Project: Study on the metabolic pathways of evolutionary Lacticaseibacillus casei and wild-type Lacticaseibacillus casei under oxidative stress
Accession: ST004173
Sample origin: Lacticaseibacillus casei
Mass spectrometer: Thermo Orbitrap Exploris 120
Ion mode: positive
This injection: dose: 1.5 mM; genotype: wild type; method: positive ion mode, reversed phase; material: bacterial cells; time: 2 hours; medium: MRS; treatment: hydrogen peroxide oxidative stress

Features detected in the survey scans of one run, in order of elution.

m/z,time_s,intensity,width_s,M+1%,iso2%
195.113,185,1.2e7,2,10,-
260.161,185,1.0e7,2,-,-
527.283,185,9.0e6,3,26,-
615.311,185,7.2e6,2,26,-
256.851,185,7.0e6,2,-,-
785.361,185,6.6e6,2,86,-
499.257,185,5.0e6,2,48,-
441.720,185,3.5e6,2,52,-
545.257,185,3.4e6,3,34,60
611.279,185,3.0e6,2,-,-
318.202,185,2.4e6,2,-,-
656.812,185,2.3e6,2,-,-
404.203,185,2.3e6,2,-,-
384.772,185,1.9e6,2,-,-
312.161,185,1.9e6,2,-,-
253.118,185,5.9e6,2,-,-
555.297,185,4.5e6,2,-,-
441.235,185,4.3e6,2,30,-
600.300,185,4.1e6,3,-,-
558.290,185,4.0e6,6,-,-
774.697,185,3.9e6,2,81,-
542.773,185,3.8e6,2,-,-
212.134,185,3.5e6,2,-,-
423.200,185,3.0e6,2,-,-
317.183,185,2.9e6,2,-,-
342.172,185,2.6e6,3,-,-
561.289,185,2.6e6,2,-,-
507.757,185,2.5e6,2,-,-
466.241,185,2.4e6,2,-,-
398.204,185,2.3e6,4,-,-
581.281,185,2.1e6,2,-,-
717.344,185,2.1e6,3,-,-
253.142,185,2.0e6,3,-,-
837.413,185,2.0e6,3,64,-
292.176,185,2.0e6,1,-,-
546.752,185,3.1e6,2,66,-
352.151,185,2.9e6,2,-,-
258.170,185,2.7e6,2,-,-
235.671,185,2.1e6,2,-,-
472.241,186,7.4e6,3,33,-
